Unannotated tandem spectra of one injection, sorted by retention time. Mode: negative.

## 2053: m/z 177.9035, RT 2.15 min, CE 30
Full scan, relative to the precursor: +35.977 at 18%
Peak m/z	INTENSITY
42.146	3462
50.874	2903
59.617	2986
60.351	2981
67.309	3892
72.216	3345
126.471	3608
141.309	3372
177.904	10000

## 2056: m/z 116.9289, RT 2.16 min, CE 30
Peak m/z	INTENSITY
73.030	154
99.926	218
116.929	10000

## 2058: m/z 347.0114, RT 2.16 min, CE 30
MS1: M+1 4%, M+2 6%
Peak m/z	INTENSITY
66.988	10000
81.168	7744
91.855	7661
143.951	9326
192.774	8296

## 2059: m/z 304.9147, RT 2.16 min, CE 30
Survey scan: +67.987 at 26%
Peak m/z	INTENSITY
60.034	2939
146.962	3601
174.957	10000
178.035	2776

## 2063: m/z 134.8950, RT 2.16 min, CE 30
Peak m/z	INTENSITY
56.101	709
57.560	653
58.324	648
63.643	634
110.754	770
134.895	10000

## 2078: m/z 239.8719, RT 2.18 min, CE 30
Peak m/z	INTENSITY
52.182	1915
53.292	1989
75.453	1934
97.458	2023
122.608	2007
179.347	2067
221.865	2198
239.871	10000

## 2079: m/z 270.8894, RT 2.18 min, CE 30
Peak m/z	INTENSITY
54.072	5537
94.989	6113
96.004	5239
98.128	6611
114.934	10000
126.098	6250

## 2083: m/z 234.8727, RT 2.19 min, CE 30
Peak m/z	INTENSITY
51.808	1521
52.972	1553
63.812	1462
86.698	1620
93.877	1667
234.872	10000

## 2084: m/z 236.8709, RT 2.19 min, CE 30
Peak m/z	INTENSITY
66.597	2245
96.093	2031
141.231	1787
176.271	1891
195.195	1978
236.872	10000

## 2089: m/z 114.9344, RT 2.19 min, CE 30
Peak m/z	INTENSITY
40.760	636
44.947	680
50.324	657
69.565	739
70.601	750
114.934	10000

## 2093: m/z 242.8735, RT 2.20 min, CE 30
Peak m/z	INTENSITY
62.177	1812
152.782	1825
179.757	2156
242.874	10000

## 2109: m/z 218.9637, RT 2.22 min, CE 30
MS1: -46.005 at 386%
Peak m/z	INTENSITY
51.238	10000
51.829	8452
92.153	8779

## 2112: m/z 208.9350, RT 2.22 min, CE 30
Peak m/z	INTENSITY
50.221	8105
54.441	8467
70.589	8203
81.753	8828
181.829	10000

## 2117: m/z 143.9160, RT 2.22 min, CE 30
Peak m/z	INTENSITY
59.619	718
99.926	10000
143.916	2278

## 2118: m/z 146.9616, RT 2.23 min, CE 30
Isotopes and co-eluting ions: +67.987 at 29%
Peak m/z	INTENSITY
42.297	4780
53.352	5308
66.888	4744
118.967	10000

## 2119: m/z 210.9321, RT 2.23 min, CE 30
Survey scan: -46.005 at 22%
Peak m/z	INTENSITY
48.471	10000
74.128	7690
74.944	8628
80.345	9419
80.796	7852
80.927	7983

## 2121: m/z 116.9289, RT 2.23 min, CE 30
Peak m/z	INTENSITY
73.030	164
99.926	205
116.929	10000

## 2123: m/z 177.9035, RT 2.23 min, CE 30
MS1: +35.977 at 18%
Peak m/z	INTENSITY
56.824	3831
85.705	3989
92.812	4502
117.533	4407
177.904	10000

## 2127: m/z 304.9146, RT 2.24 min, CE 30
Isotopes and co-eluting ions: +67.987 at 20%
Peak m/z	INTENSITY
129.888	3252
138.493	2961
145.532	2949
146.962	4417
155.469	3037
174.957	10000

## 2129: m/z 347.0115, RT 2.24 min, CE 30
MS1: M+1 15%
Peak m/z	INTENSITY
58.194	8994
69.421	9780
119.298	8149
122.111	10000
258.905	8726

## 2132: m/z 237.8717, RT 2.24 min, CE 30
Peak m/z	INTENSITY
87.114	4714
218.023	3792
220.860	4138
237.872	10000

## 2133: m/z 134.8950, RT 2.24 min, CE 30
Peak m/z	INTENSITY
109.849	606
134.895	10000

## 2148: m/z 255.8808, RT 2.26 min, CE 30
Peak m/z	INTENSITY
77.053	5081
237.871	6715
255.883	10000

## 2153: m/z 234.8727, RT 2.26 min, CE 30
Peak m/z	INTENSITY
63.406	1403
82.677	1522
234.873	10000

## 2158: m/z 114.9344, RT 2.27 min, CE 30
Peak m/z	INTENSITY
47.715	684
77.946	822
82.998	880
106.214	730
109.827	951
114.934	10000

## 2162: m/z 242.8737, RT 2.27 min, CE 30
Peak m/z	INTENSITY
75.209	2223
90.976	2332
102.426	2505
204.280	2438
208.120	2196
242.874	10000

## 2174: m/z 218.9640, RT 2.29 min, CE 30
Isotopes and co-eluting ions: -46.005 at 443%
Peak m/z	INTENSITY
60.894	9224
102.853	8960
131.747	9038
161.788	10000

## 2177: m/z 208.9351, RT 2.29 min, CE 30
Peak m/z	INTENSITY
53.884	9385
149.089	10000
155.303	9189

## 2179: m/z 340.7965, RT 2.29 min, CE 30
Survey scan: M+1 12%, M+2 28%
Peak m/z	INTENSITY
53.512	5688
57.339	7725
64.197	6465
72.300	7812
91.808	6587
120.824	6738
340.795	10000

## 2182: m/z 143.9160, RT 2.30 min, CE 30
Peak m/z	INTENSITY
51.982	682
99.926	10000
143.916	2578

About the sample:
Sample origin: Thermus thermophilus
Instrument: Thermo Orbitrap Exploris 120
Preparation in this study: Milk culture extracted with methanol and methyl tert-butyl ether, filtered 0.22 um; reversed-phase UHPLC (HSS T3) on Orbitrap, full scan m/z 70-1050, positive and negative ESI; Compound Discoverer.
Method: negative ion mode
Material: sterilized milk culture
Treatment: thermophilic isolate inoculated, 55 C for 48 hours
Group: thermophile
Strain: isolate AR1
Data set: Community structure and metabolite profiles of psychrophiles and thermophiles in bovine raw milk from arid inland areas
